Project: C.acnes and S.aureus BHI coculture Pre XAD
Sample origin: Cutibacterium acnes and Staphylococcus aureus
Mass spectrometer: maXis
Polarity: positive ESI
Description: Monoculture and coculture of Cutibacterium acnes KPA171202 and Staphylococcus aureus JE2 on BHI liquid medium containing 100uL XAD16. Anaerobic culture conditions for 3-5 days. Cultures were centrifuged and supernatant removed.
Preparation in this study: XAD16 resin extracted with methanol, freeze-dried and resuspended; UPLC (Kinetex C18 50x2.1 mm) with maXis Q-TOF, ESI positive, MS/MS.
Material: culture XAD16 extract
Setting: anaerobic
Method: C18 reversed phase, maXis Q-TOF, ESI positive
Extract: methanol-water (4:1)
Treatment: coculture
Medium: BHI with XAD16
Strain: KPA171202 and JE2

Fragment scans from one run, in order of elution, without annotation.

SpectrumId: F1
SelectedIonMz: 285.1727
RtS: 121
Mass, height
110.0720, 34
112.0895, 16
113.0746, 15
113.0951, 14
125.0728, 16
126.0916, 13
130.0596, 13
136.0748, 25
141.1008, 22
153.1042, 32
156.0775, 16
181.0992, 53
183.1478, 58
185.1029, 34
195.1173, 17
199.1179, 15
201.1062, 18
203.1031, 60
211.1170, 25
211.1475, 26
212.1098, 13
227.1182, 17
228.1088, 18
229.1000, 97
253.1666, 100
254.1697, 20
270.1967, 19
271.1256, 25

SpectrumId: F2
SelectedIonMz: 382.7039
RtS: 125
Mass, height
110.0724, 11
119.0495, 11
127.0924, 18
129.1010, 11
144.0667, 9
155.0791, 12
156.0789, 12
171.1021, 10
175.1150, 13
185.1052, 13
187.1058, 100
188.1010, 11
197.1118, 10
203.1037, 12
209.1289, 9
222.1214, 12
225.1042, 15
227.1019, 13
233.1329, 12
238.1394, 12
244.1304, 16
254.1507, 16
267.1086, 9
283.1880, 13
311.1784, 11
339.1695, 14
357.1785, 15
381.1868, 10

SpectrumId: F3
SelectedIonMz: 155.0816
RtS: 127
Mass, height
97.0742, 1
98.0558, 6
99.0865, 9
99.1299, 1
100.0544, 1
100.0761, 2
100.0949, 4
105.0301, 1
109.0712, 1
110.0559, 5
111.0841, 1
113.0484, 1
114.0347, 2
125.0227, 1
125.0670, 1
127.0828, 38
128.0875, 6
138.0536, 2
139.0507, 2
153.0437, 2
153.0624, 3
155.0783, 100

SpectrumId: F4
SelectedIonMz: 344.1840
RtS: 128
Mass, height
102.0527, 31
116.0374, 6
116.0698, 78
127.0576, 6
127.0853, 35
128.0848, 6
152.0616, 6
155.0819, 56
156.0841, 13
157.0969, 6
166.0564, 6
175.1185, 6
181.0926, 17
183.1084, 13
183.1409, 12
187.1036, 82
188.1127, 14
201.1193, 100
202.1257, 16
209.0805, 6
209.0960, 7
226.1052, 6
227.0991, 86
228.1027, 10
229.1080, 19
230.1044, 6
244.1211, 39
261.0611, 7

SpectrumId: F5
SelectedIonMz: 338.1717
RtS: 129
Mass, height
102.0571, 20
112.0920, 9
130.0530, 35
148.0617, 30
155.0824, 9
157.1112, 16
187.1533, 6
188.1507, 8
195.0734, 14
199.1078, 9
209.0963, 7
213.0954, 7
227.1041, 13
240.1670, 8
241.0844, 18
241.1293, 47
242.1372, 6
244.1686, 12
251.1113, 8
258.1599, 34
259.0905, 6
259.1626, 6
268.1568, 7
269.1214, 26
285.1694, 6
286.1534, 100
287.1543, 10
294.1467, 11

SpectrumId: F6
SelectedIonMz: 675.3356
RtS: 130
Mass, height
112.0832, 3
157.1047, 4
199.1082, 3
215.1363, 6
226.1263, 3
227.1062, 3
241.1310, 11
242.1357, 4
243.1296, 5
252.1039, 5
258.1613, 4
259.0923, 4
269.1214, 5
270.1211, 4
286.1498, 5
341.2201, 5
357.1902, 2
399.2274, 4
483.2645, 4
500.2802, 3
511.2384, 3
528.2645, 6
529.2672, 5
546.2888, 9
547.2817, 3
658.3024, 18
659.2913, 4
675.3292, 100

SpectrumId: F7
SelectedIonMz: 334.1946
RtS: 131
Mass, height
101.0694, 10
110.0728, 6
112.0854, 6
120.0781, 6
127.0837, 5
129.1022, 7
136.0750, 7
142.1220, 10
143.0866, 5
143.1190, 11
155.0778, 6
159.0783, 7
171.0798, 6
173.1229, 5
175.1177, 7
187.1447, 100
188.1467, 14
197.1021, 6
200.1017, 6
201.1204, 9
202.1191, 5
209.0897, 5
212.1042, 6
215.1362, 10
221.1122, 5
240.1733, 9
244.1620, 6
269.1618, 5

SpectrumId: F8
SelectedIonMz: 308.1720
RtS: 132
Mass, height
110.0748, 2
120.0903, 2
125.0781, 3
127.0987, 4
128.0861, 2
136.0793, 4
138.0754, 2
155.0793, 75
156.0301, 3
156.0859, 3
167.1182, 10
171.0807, 2
175.1110, 3
177.0880, 2
183.0942, 2
189.0844, 2
195.1094, 100
196.1132, 9
211.0984, 2
237.1226, 3
237.1549, 3
244.1273, 2

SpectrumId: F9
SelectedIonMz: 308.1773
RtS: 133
Mass, height
110.0701, 2
120.0789, 7
125.0706, 5
126.0630, 3
127.0894, 5
129.0924, 5
129.1067, 5
136.0706, 3
155.0798, 74
156.0898, 7
166.0935, 3
167.1094, 11
171.0733, 4
175.1257, 4
177.1250, 3
181.1071, 4
187.1047, 2
195.1094, 100
196.1092, 12
209.0927, 2
211.1172, 5
212.1384, 2
217.1227, 2
235.1305, 3
239.1026, 3
244.1637, 3
254.1578, 4
268.1335, 2

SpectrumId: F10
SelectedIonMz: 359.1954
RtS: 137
Mass, height
116.0689, 15
129.1020, 15
130.0872, 5
136.0743, 6
140.0748, 5
141.1067, 10
143.1198, 31
147.0746, 6
155.0875, 5
156.0947, 5
158.1233, 5
171.0794, 10
175.1248, 11
176.1037, 5
183.1457, 9
187.1418, 5
189.0921, 100
190.0980, 18
211.1158, 9
212.1592, 5
213.0956, 10
227.0829, 5
231.1065, 5
233.1383, 5
244.1356, 5
276.2031, 6
351.1588, 5
357.2066, 5

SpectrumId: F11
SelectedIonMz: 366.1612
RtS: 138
Mass, height
110.0729, 26
118.0593, 4
119.0492, 5
129.1003, 11
136.0768, 78
143.0802, 4
143.1161, 5
147.0485, 8
166.0629, 6
171.0735, 8
177.1060, 4
178.1373, 6
185.1004, 8
203.1029, 100
204.1044, 11
206.0799, 4
207.1304, 5
209.1418, 4
213.0942, 5
223.1614, 17
233.1069, 8
233.1348, 7
251.1556, 6
261.1101, 5
272.1320, 11
281.1506, 4
299.1675, 4
343.1905, 5

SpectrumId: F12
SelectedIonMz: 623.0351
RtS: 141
Mass, height
125.9940, 4
204.9747, 4
269.9413, 4
287.9502, 5
289.9348, 6
290.9281, 5
291.9323, 4
331.9525, 12
333.9461, 6
351.9621, 8
353.9521, 5
373.9655, 4
393.9664, 22
395.9662, 5
411.9796, 4
413.9751, 16
415.9733, 13
455.9752, 18
457.9759, 6
475.9885, 20
477.9857, 38
478.9718, 7
539.9999, 100
540.9990, 9
558.0115, 31
559.0018, 4

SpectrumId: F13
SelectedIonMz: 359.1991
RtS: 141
Mass, height
110.0694, 6
129.1013, 13
130.0531, 3
130.1046, 4
143.1177, 14
148.0575, 5
153.0611, 3
169.1045, 4
171.0746, 3
175.1171, 4
181.0911, 3
183.1468, 58
184.1514, 4
185.0946, 4
189.0848, 100
189.1242, 5
190.0850, 9
201.1171, 4
211.1405, 10
215.1350, 5
226.1462, 4
231.0905, 4
243.1593, 4
244.1222, 7
244.1572, 4
260.1991, 6
261.1393, 15
261.1910, 4

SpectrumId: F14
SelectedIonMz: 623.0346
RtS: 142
Mass, height
125.9933, 6
204.9739, 5
245.9433, 4
247.9352, 4
269.9368, 6
287.9533, 5
289.9440, 8
290.9330, 6
329.9622, 4
331.9569, 11
351.9696, 11
352.9429, 4
353.9560, 6
373.9702, 6
393.9734, 30
395.9668, 5
411.9899, 4
413.9850, 17
415.9796, 17
455.9924, 21
457.9919, 9
475.9962, 30
477.9926, 49
478.9881, 7
540.0099, 100
541.0022, 15
558.0267, 40
559.0189, 6

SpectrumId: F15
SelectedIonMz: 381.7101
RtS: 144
Mass, height
119.0463, 10
119.0752, 5
129.0679, 9
129.1030, 37
136.0788, 100
137.0744, 7
139.0767, 5
146.0929, 9
147.0516, 7
181.1007, 27
197.0903, 5
205.1024, 5
212.1096, 6
215.1430, 46
216.1378, 5
225.0987, 6
239.1143, 6
239.1599, 25
240.1416, 27
241.1408, 7
258.0822, 6
264.1412, 7
338.1771, 5
343.2409, 10
351.1752, 7
362.1918, 6
367.2186, 10
379.2126, 9

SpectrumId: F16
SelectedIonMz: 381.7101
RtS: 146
Mass, height
119.0518, 9
129.0773, 3
129.1049, 24
130.1052, 4
136.0779, 100
137.0815, 7
146.0933, 3
147.0463, 12
169.1124, 2
181.0992, 20
202.0848, 3
211.1260, 4
215.1418, 43
216.1398, 6
226.1542, 3
239.1162, 9
239.1547, 18
240.1373, 20
257.1281, 3
257.1656, 2
275.1070, 5
292.1294, 2
333.1610, 2
343.2403, 6
350.1842, 4
351.1752, 4
367.2087, 3
379.2175, 3

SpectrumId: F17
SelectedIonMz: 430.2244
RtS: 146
Mass, height
110.0744, 8
127.0858, 4
129.1019, 5
130.0531, 13
143.0839, 42
143.1208, 7
144.0867, 5
147.0777, 38
155.0837, 6
156.0842, 5
159.0776, 4
169.1413, 5
171.0797, 100
171.1154, 6
172.0817, 7
181.1003, 4
183.1525, 3
187.1088, 11
200.1208, 3
217.1185, 10
231.1095, 3
256.1721, 14
260.1647, 10
261.1602, 3
263.1130, 3
284.1626, 19
301.1859, 3
317.1882, 3

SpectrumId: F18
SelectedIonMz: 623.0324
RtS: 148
Mass, height
289.9414, 5
331.9535, 9
351.9590, 10
393.9700, 16
413.9757, 13
415.9709, 13
455.9872, 16
457.9850, 6
475.9917, 18
477.9878, 35
478.9853, 4
540.0048, 92
541.0077, 10
558.0142, 29
623.0299, 100

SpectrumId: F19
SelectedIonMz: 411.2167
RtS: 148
Mass, height
127.0885, 21
129.1033, 5
136.0756, 13
143.0843, 11
155.0816, 17
171.0775, 11
187.1073, 100
188.1094, 14
212.1049, 4
216.1233, 5
219.1332, 5
228.1349, 11
233.1314, 5
244.1298, 11
245.1346, 5
268.1298, 6
285.1591, 4
294.1602, 11
306.1553, 6
309.1580, 6
311.1841, 13
323.1851, 7
339.1733, 6
340.2100, 6
357.1748, 5
368.2047, 21
378.2249, 5
380.2066, 7

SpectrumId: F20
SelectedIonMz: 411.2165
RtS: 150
Mass, height
112.0856, 7
129.1000, 6
136.0753, 16
139.0878, 10
147.1109, 5
155.0818, 14
187.1073, 100
188.1116, 11
211.1407, 5
212.1342, 5
219.1370, 9
228.1337, 12
233.1286, 7
235.1435, 7
237.1375, 8
244.1237, 10
268.1272, 5
294.1553, 6
308.1692, 6
311.1795, 25
323.1751, 7
325.1556, 5
340.2052, 14
341.2016, 5
351.1680, 6
357.1676, 5
363.1777, 7
368.2036, 30

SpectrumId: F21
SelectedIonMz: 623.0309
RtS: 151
Mass, height
269.9372, 5
287.9462, 4
289.9431, 7
311.9501, 4
329.9540, 4
331.9515, 10
351.9593, 6
353.9563, 6
373.9615, 4
391.9691, 4
393.9687, 24
395.9585, 5
413.9742, 13
415.9679, 11
455.9860, 22
457.9820, 6
475.9878, 22
477.9869, 39
478.9828, 6
540.0034, 100
541.0064, 12
558.0141, 36
559.0140, 5
623.0300, 99

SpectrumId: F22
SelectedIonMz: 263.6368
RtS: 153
Mass, height
96.0446, 3
102.0561, 4
110.0720, 100
111.0774, 4
129.1066, 4
134.0755, 2
136.0840, 3
138.0655, 4
141.0677, 2
143.1182, 10
156.0758, 4
166.0596, 11
169.0612, 4
178.1321, 3
181.1090, 9
185.1066, 3
209.0996, 16
210.1054, 3
223.1585, 2
227.1118, 63
228.1165, 8
234.1175, 9
237.0980, 3
244.1620, 7
245.1406, 4
251.1451, 8
252.1501, 2

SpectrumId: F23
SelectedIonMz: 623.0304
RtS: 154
Mass, height
269.9375, 4
289.9426, 7
329.9621, 4
331.9541, 9
333.9491, 5
351.9610, 6
353.9566, 5
393.9706, 19
395.9655, 5
413.9770, 13
415.9711, 12
416.9621, 4
455.9875, 19
457.9814, 7
475.9927, 20
477.9897, 39
540.0057, 94
541.0099, 10
558.0161, 30
623.0324, 100

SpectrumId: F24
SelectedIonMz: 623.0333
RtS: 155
Mass, height
269.9401, 3
289.9408, 5
291.9331, 3
329.9512, 4
331.9525, 11
351.9572, 7
353.9528, 5
354.9406, 3
373.9643, 4
393.9684, 17
413.9739, 11
415.9699, 12
455.9859, 17
457.9866, 6
475.9926, 19
477.9869, 33
478.9868, 4
540.0064, 85
541.0034, 10
558.0165, 29
559.0181, 4
623.0328, 100

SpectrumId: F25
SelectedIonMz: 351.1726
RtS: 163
Mass, height
110.0720, 12
111.0752, 9
112.0907, 5
115.0478, 4
120.0822, 100
121.0852, 9
129.1067, 4
130.0492, 26
147.0783, 20
148.0715, 5
148.0873, 5
151.0892, 4
157.1030, 6
159.0909, 4
175.1235, 4
176.1297, 5
177.1040, 26
188.0719, 4
206.1039, 4
207.0918, 6
221.1297, 7
231.1234, 4
249.1323, 4
252.1109, 5
267.1185, 5
272.1382, 9
284.0623, 5
291.1139, 4

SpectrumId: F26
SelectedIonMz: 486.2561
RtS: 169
Mass, height
102.0532, 7
110.0704, 10
115.0878, 7
130.0476, 10
131.1164, 21
136.1203, 9
139.0896, 6
157.1094, 15
164.9277, 7
171.0672, 7
181.1000, 10
183.1207, 9
197.1289, 10
208.0910, 11
209.0806, 6
210.1116, 7
213.1238, 6
217.1250, 8
225.1062, 7
225.1685, 15
230.1128, 7
232.0641, 8
232.0985, 7
244.1403, 7
245.1078, 100
246.1111, 12
251.1569, 7
253.1350, 6

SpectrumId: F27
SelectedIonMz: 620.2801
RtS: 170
Mass, height
125.9919, 5
148.0619, 3
197.1312, 4
241.0837, 3
259.0933, 6
269.9368, 5
287.9466, 4
289.9459, 6
290.9278, 4
291.9368, 4
331.9556, 11
333.9537, 5
351.9615, 8
353.9561, 3
373.9626, 6
393.9700, 20
395.9699, 3
413.9769, 15
415.9735, 13
455.9880, 20
457.9884, 5
475.9943, 23
477.9877, 40
478.9840, 5
540.0078, 100
541.0080, 11
558.0170, 32
602.0310, 3

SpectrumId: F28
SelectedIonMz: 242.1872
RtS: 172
Mass, height
96.0833, 3
97.0786, 3
110.0676, 3
112.0742, 4
113.0365, 3
113.1077, 4
114.1111, 4
120.0863, 2
125.0720, 21
129.0992, 6
141.1004, 15
144.0831, 3
152.1378, 5
153.0972, 3
156.0751, 3
156.1202, 2
164.0780, 2
166.1073, 3
170.1041, 4
175.1186, 3
177.9861, 2
181.0968, 100
183.1468, 3
197.1643, 11
199.0390, 2
214.1254, 3
225.1626, 19
226.1624, 6

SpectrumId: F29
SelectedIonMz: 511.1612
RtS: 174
Mass, height
110.0728, 3
127.0861, 3
129.1000, 2
143.0856, 2
155.0812, 4
171.0721, 3
176.0506, 5
181.0954, 3
186.1191, 2
203.0775, 27
204.0822, 5
221.0884, 3
267.0776, 100
268.0818, 15
269.0741, 4

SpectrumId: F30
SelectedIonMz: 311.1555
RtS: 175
Mass, height
103.0543, 10
110.0692, 11
112.0878, 8
120.0790, 100
121.0818, 11
129.0997, 11
132.0788, 8
142.1200, 6
143.0798, 12
158.0881, 13
159.0754, 13
171.0776, 11
175.1183, 26
181.0946, 10
185.1033, 11
187.0700, 12
197.1080, 6
199.0894, 5
233.1315, 7
239.1264, 6
244.1672, 8
246.1095, 10
264.1218, 20
268.1765, 7
269.1207, 11
285.2059, 6
292.1174, 12
304.1698, 8

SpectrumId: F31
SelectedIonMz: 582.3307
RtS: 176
Mass, height
129.0651, 4
129.1011, 100
130.1024, 3
167.0809, 4
171.0758, 3
181.1317, 4
183.1492, 3
212.0970, 6
215.1363, 73
216.1400, 11
222.1238, 4
225.1234, 5
226.1529, 3
227.1013, 4
240.0984, 10
240.1319, 30
333.1512, 6
343.2285, 10
344.2266, 3
351.1611, 12
368.1908, 7
382.1930, 3
405.2192, 3
454.2258, 3
465.2378, 8
483.2614, 5
565.2867, 4
582.3231, 35

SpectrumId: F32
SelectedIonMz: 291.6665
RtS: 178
Mass, height
110.0808, 11
112.0677, 13
116.0761, 13
120.0861, 9
129.0668, 23
129.1036, 100
130.0651, 15
130.1034, 10
136.0771, 48
139.0850, 9
156.0816, 14
167.0750, 13
169.1256, 9
175.1193, 15
202.0854, 14
215.1421, 70
216.1413, 14
222.1284, 10
225.1259, 15
231.1094, 9
239.1505, 12
240.1353, 75
241.1460, 15
244.1725, 18
247.1003, 17
247.1168, 21
254.1542, 12
275.0983, 19

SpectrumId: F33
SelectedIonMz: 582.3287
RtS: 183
Mass, height
129.0668, 7
129.1019, 100
130.1046, 7
139.0848, 3
169.1348, 4
195.0742, 4
195.1085, 4
212.0973, 3
215.1382, 61
216.1406, 9
225.1278, 3
226.1531, 5
239.1483, 4
240.1040, 8
240.1337, 30
241.1369, 3
254.1534, 3
343.2310, 9
351.1693, 8
368.1881, 5
465.2403, 11
565.3103, 3

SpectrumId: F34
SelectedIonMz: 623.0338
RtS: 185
Mass, height
269.9363, 4
287.9487, 4
289.9413, 8
290.9278, 4
329.9582, 4
331.9554, 14
333.9500, 5
351.9581, 10
352.9476, 4
353.9515, 5
373.9610, 5
393.9711, 19
413.9755, 13
415.9728, 15
455.9875, 18
457.9878, 7
475.9957, 22
477.9886, 39
478.9866, 6
540.0046, 100
541.0081, 13
558.0155, 34
559.0179, 4
623.0308, 98

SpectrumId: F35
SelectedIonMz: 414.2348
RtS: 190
Mass, height
112.0903, 5
127.0885, 14
129.0696, 4
129.1031, 8
130.0528, 18
143.1200, 13
147.0780, 37
148.0747, 5
155.0827, 100
156.0797, 7
166.0911, 7
167.0980, 5
171.1115, 6
181.0709, 4
181.1026, 4
203.1080, 4
209.0915, 8
223.1151, 4
240.1720, 5
244.1246, 11
251.1140, 4
253.1180, 4
260.1554, 15
268.1660, 12
286.1561, 22
301.1567, 5
339.1737, 4
414.2351, 13

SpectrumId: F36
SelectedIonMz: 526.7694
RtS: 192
Mass, height
110.0728, 15
115.0875, 4
129.0994, 7
147.0772, 4
155.0803, 4
185.0873, 5
187.0971, 4
203.1016, 100
204.1102, 6
223.1553, 27
224.1618, 6
226.1159, 6
240.1308, 5
244.1298, 9
244.1676, 7
251.1496, 18
270.1931, 4
279.1312, 3
286.1366, 4
301.1475, 10
341.2174, 17
342.2166, 8
361.2022, 11
362.1896, 4
379.2169, 5
424.7102, 4
430.2281, 5
501.2198, 4

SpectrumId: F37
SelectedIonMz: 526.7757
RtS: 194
Mass, height
110.0723, 22
126.0524, 9
147.0823, 10
171.0738, 8
178.1324, 16
195.1088, 8
203.1055, 100
223.1590, 46
224.1693, 6
226.0927, 7
226.1274, 14
227.1097, 10
239.1473, 8
240.1356, 11
242.1441, 9
244.1343, 22
251.1581, 19
257.1540, 12
270.1850, 7
301.1561, 17
315.1672, 8
341.2193, 24
342.2316, 13
351.1625, 7
361.1923, 23
379.1970, 7
430.2533, 12
501.2341, 7

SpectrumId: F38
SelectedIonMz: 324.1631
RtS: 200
Mass, height
110.0698, 7
111.0730, 2
112.0874, 4
120.0896, 4
129.1005, 2
157.1076, 3
174.1293, 2
175.1223, 3
178.0895, 3
182.0476, 3
183.1490, 10
184.1544, 2
195.0726, 3
199.0735, 3
200.1503, 7
201.0887, 3
210.0892, 3
213.0896, 6
227.1077, 4
229.1535, 9
231.1248, 6
244.1388, 4
245.1490, 3
255.1042, 5
269.1642, 4
271.1485, 4
272.1357, 100
273.1385, 16

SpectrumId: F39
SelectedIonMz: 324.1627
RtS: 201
Mass, height
120.0820, 2
157.1092, 3
178.0932, 3
183.1234, 5
183.1496, 7
195.0763, 2
199.0739, 3
200.1513, 8
210.0894, 4
212.1052, 2
213.0874, 9
227.1144, 3
229.1543, 10
231.1254, 2
244.1409, 3
245.1474, 4
254.1258, 4
255.1111, 5
269.1620, 3
271.1517, 5
272.1360, 100
273.1383, 13
274.1440, 2
292.1644, 2

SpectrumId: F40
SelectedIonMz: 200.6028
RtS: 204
Mass, height
95.0609, 2
103.0552, 19
104.0600, 3
110.0727, 89
111.0761, 6
112.0896, 4
114.9698, 4
115.0876, 3
119.0785, 2
120.0823, 100
121.0390, 3
121.0881, 10
128.9518, 2
129.1037, 2
130.0665, 4
131.0488, 2
132.0785, 6
146.9630, 3
147.0860, 2
153.9566, 3
156.0764, 5
158.0923, 2
162.1030, 22
163.1006, 3
166.0555, 6
166.0885, 3
170.0629, 4
171.0588, 2

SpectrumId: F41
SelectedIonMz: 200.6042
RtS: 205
Mass, height
95.0611, 6
103.0560, 25
104.0592, 2
110.0736, 100
111.0749, 8
112.0871, 2
120.0825, 100
121.0845, 12
138.0694, 3
162.1069, 13
166.0629, 5
166.0817, 4

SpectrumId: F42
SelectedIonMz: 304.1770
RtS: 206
Mass, height
98.0620, 10
120.0817, 10
130.0669, 2
172.1138, 7
175.0882, 10
200.1088, 17
201.1127, 2
217.1353, 53
218.1391, 7
244.1487, 3
245.1304, 100
246.1339, 19
287.1529, 6
304.1759, 21

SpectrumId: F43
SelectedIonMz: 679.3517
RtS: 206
Mass, height
110.0720, 30
147.0753, 8
155.0932, 41
158.0893, 6
171.0723, 7
175.1260, 7
186.0862, 8
221.1107, 7
244.1295, 73
245.1376, 7
248.1191, 7
249.0974, 27
253.1647, 9
266.1260, 82
267.1257, 13
271.1790, 7
299.1737, 15
305.1387, 22
323.1501, 52
324.1471, 6
357.2123, 6
408.2346, 49
409.2403, 12
436.2320, 100
437.2347, 18
457.2158, 13
542.3010, 6
679.3601, 74

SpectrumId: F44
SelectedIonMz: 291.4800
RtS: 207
Mass, height
104.0585, 8
110.0701, 100
111.0749, 10
112.0779, 4
120.0814, 7
129.0996, 50
143.0793, 20
156.0714, 14
159.0827, 6
166.0671, 6
169.1602, 4
175.1219, 4
176.1137, 6
181.1040, 8
187.0753, 4
191.0845, 5
209.0983, 15
212.1302, 4
213.1265, 5
219.1528, 5
223.1425, 5
223.1607, 5
227.1109, 70
228.1139, 10
233.1459, 4
240.1305, 7
241.1124, 5
251.1424, 9

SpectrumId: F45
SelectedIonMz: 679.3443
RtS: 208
Mass, height
110.0730, 37
127.0882, 8
129.1014, 9
147.0775, 11
155.0933, 34
156.0946, 9
171.0782, 16
175.1211, 22
177.1032, 17
242.1153, 9
244.1305, 88
245.1300, 13
248.1163, 10
249.1026, 22
266.1262, 69
299.1756, 10
300.1185, 16
305.1362, 17
323.1496, 52
324.1527, 11
408.2407, 45
409.2371, 11
436.2340, 89
437.2312, 15
457.2064, 54
458.2133, 17
527.2491, 20
679.3419, 100

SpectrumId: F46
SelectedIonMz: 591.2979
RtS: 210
Mass, height
110.0702, 24
129.1043, 7
148.0609, 8
157.0994, 12
178.1342, 7
185.0902, 28
223.1554, 50
224.1590, 7
235.0955, 33
239.1459, 6
240.1383, 8
251.1544, 29
252.1484, 5
314.1478, 7
332.1487, 100
333.1538, 22
361.1783, 14
361.2038, 13
376.1817, 6
379.2081, 12
411.7290, 8
424.7203, 14
425.1935, 6
425.2345, 6
474.2511, 8
501.2281, 7
582.2885, 7
591.3040, 33

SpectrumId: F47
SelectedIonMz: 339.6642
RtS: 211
Mass, height
110.0728, 5
112.0873, 3
115.0876, 4
116.0728, 7
120.0812, 100
121.0849, 10
141.0679, 4
143.0820, 13
158.0931, 13
159.0769, 8
171.0771, 18
175.1191, 33
176.1215, 3
177.1025, 53
178.1047, 5
187.0720, 9
205.0997, 2
226.1175, 2
227.1029, 4
238.1231, 2
244.1314, 3
269.1262, 7
272.1266, 3
287.1343, 4
300.1200, 8
304.1669, 5
323.1487, 2
326.1457, 7

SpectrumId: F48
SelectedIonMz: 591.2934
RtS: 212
Mass, height
110.0699, 15
127.0862, 20
129.1025, 20
147.0772, 18
155.0823, 21
157.0988, 23
171.0767, 42
185.0884, 30
187.1027, 21
189.0845, 19
217.1142, 14
223.1552, 45
235.0938, 35
242.1129, 13
244.1284, 36
251.1512, 23
268.1383, 12
284.1597, 13
314.1442, 13
332.1459, 100
333.1473, 12
361.2056, 21
425.2164, 15
430.2377, 26
431.2207, 19
582.2926, 17
589.2916, 25
591.2964, 26

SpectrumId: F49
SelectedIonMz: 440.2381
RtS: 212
Mass, height
116.0713, 11
127.0880, 75
128.0911, 6
143.0825, 18
155.0834, 100
156.0859, 9
169.1363, 60
170.1399, 6
171.0782, 18
175.1215, 7
183.1532, 23
197.1312, 41
212.1409, 7
227.1073, 50
228.1087, 8
229.1182, 6
230.1172, 11
240.1723, 9
244.1350, 12
250.1609, 12
255.1482, 13
268.1566, 6
272.1731, 6
284.1294, 6
312.1709, 8
325.1887, 8
326.1596, 23
425.2202, 12

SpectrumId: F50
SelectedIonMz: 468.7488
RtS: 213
Mass, height
112.0871, 5
127.0864, 32
129.1014, 17
130.0483, 4
143.0825, 4
155.0824, 46
157.1006, 11
169.1071, 5
169.1330, 7
171.0752, 6
173.0547, 4
185.0897, 6
197.0996, 9
203.1011, 100
204.1048, 8
205.0827, 6
214.1244, 5
226.1502, 8
242.1130, 26
243.1063, 4
260.1227, 39
261.1273, 4
268.1318, 5
283.1794, 4
311.1827, 4
436.2529, 7
453.2569, 11
464.2299, 5

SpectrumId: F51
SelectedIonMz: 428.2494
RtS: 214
Mass, height
110.0708, 2
129.1042, 3
130.0508, 10
147.0773, 38
148.0819, 3
155.0811, 2
157.1346, 10
171.0776, 4
226.1227, 2
227.1037, 10
228.1059, 2
244.1299, 100
245.1319, 11
416.2252, 2
